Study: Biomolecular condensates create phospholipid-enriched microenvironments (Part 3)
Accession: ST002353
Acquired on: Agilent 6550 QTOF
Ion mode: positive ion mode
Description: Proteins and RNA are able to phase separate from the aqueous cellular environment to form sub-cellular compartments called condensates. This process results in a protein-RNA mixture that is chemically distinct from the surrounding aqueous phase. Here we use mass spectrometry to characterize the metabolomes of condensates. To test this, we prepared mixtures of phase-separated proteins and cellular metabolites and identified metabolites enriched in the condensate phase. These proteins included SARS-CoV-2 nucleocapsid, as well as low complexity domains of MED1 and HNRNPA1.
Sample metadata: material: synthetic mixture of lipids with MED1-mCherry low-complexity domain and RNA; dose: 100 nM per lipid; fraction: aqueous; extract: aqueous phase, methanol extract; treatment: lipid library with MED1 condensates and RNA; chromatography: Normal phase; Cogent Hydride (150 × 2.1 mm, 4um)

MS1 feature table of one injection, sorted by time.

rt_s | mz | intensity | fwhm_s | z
8 | 386.253 | 1.2e3 | 14 | -
10 | 235.206 | 1.1e3 | 7 | -
11 | 141.127 | 1.7e3 | 9 | -
11 | 253.252 | 1.6e3 | 12 | -
11 | 226.185 | 9.9e2 | 8 | -
12 | 423.347 | 1.1e3 | 12 | -
13 | 372.343 | 2.1e3 | 11 | -
13 | 265.184 | 1.4e3 | 8 | -
13 | 202.109 | 1.2e3 | 12 | -
13 | 177.128 | 1.2e3 | 12 | -
14 | 184.140 | 1.3e3 | 8 | -
14 | 509.457 | 1.3e3 | 7 | -
14 | 411.316 | 1.1e3 | 6 | -
15 | 455.385 | 1.6e3 | 22 | -
15 | 163.148 | 1.5e3 | 26 | -
15 | 467.408 | 1.4e3 | 7 | -
15 | 467.443 | 1.3e3 | 11 | -
15 | 271.158 | 1.1e3 | 14 | -
16 | 303.236 | 1.5e3 | 16 | -
16 | 154.089 | 1.2e3 | 17 | -
17 | 383.288 | 1.7e3 | 15 | -
17 | 318.226 | 1.5e3 | 20 | -
17 | 194.154 | 1.4e3 | 10 | -
17 | 497.430 | 1.1e3 | 11 | -
17 | 469.445 | 9.8e2 | 8 | -
18 | 268.234 | 1.3e3 | 16 | -
18 | 240.201 | 1.2e3 | 7 | -
19 | 399.325 | 1.9e3 | 12 | -
19 | 481.427 | 1.6e3 | 27 | -
19 | 145.087 | 1.4e3 | 14 | -
19 | 472.400 | 1.2e3 | 17 | -
19 | 189.164 | 9.6e2 | 9 | -
20 | 344.314 | 2.1e3 | 24 | -
20 | 455.426 | 1.7e3 | 26 | -
20 | 458.383 | 1.7e3 | 21 | -
20 | 381.300 | 1.6e3 | 20 | -
20 | 497.476 | 1.1e3 | 13 | -
20 | 156.108 | 1.1e3 | 13 | -
20 | 282.212 | 9.0e2 | 12 | -
21 | 427.395 | 2.3e3 | 21 | -
21 | 316.284 | 1.6e3 | 16 | -
21 | 195.174 | 1.5e3 | 8 | -
21 | 318.264 | 1.4e3 | 11 | -
21 | 307.225 | 1.3e3 | 13 | -
21 | 540.459 | 1.2e3 | 17 | -
21 | 425.333 | 1.2e3 | 18 | -
21 | 399.399 | 1.2e3 | 14 | -
22 | 329.239 | 1.6e3 | 8 | -
22 | 396.389 | 1.5e3 | 12 | -
22 | 216.126 | 1.3e3 | 14 | -
22 | 212.171 | 1.3e3 | 18 | -
22 | 174.149 | 1.1e3 | 11 | -
22 | 246.135 | 1.0e3 | 9 | -
22 | 568.492 | 1.0e3 | 8 | -
22 | 143.071 | 1.7e3 | 25 | -
22 | 259.209 | 1.7e3 | 10 | -
22 | 526.444 | 1.4e3 | 15 | -
22 | 453.428 | 1.4e3 | 11 | -
22 | 262.165 | 1.3e3 | 6 | -
22 | 416.300 | 1.3e3 | 18 | -
22 | 234.183 | 1.2e3 | 8 | -
22 | 412.308 | 1.2e3 | 6 | -
24 | 427.356 | 1.7e3 | 12 | -
24 | 444.332 | 1.4e3 | 19 | -
24 | 436.341 | 1.4e3 | 24 | -
24 | 321.278 | 1.4e3 | 26 | -
24 | 116.107 | 1.4e3 | 13 | -
24 | 159.157 | 1.2e3 | 11 | -
24 | 483.458 | 1.2e3 | 12 | -
24 | 429.336 | 1.1e3 | 12 | -
24 | 423.346 | 1.0e3 | 5 | -
24 | 248.150 | 1.0e3 | 11 | -
26 | 199.096 | 1.7e3 | 10 | -
26 | 276.180 | 1.4e3 | 10 | -
26 | 552.531 | 1.4e3 | 10 | -
26 | 469.439 | 1.1e3 | 8 | -
26 | 509.457 | 1.1e3 | 5 | -
26 | 151.076 | 1.0e3 | 5 | -
26 | 538.482 | 1.4e3 | 13 | -
26 | 232.191 | 1.2e3 | 17 | -
26 | 151.148 | 1.1e3 | 11 | -
27 | 327.256 | 2.6e3 | 13 | -
27 | 265.180 | 1.6e3 | 8 | -
27 | 430.387 | 1.2e3 | 17 | -
27 | 329.323 | 1.2e3 | 18 | -
27 | 385.387 | 1.1e3 | 8 | -
28 | 299.194 | 1.5e3 | 16 | -
28 | 81.070 | 1.5e3 | 14 | -
28 | 369.272 | 1.4e3 | 10 | -
28 | 317.251 | 1.2e3 | 11 | -
28 | 438.433 | 1.2e3 | 15 | -
28 | 540.496 | 1.1e3 | 13 | -
28 | 430.316 | 1.1e3 | 12 | -
29 | 170.120 | 1.7e3 | 15 | -
29 | 239.127 | 1.4e3 | 8 | -
29 | 202.108 | 1.4e3 | 12 | -
29 | 147.117 | 1.3e3 | 13 | -
29 | 486.414 | 1.3e3 | 24 | -
30 | 141.127 | 2.1e3 | 13 | -
30 | 482.420 | 2.0e3 | 6 | -
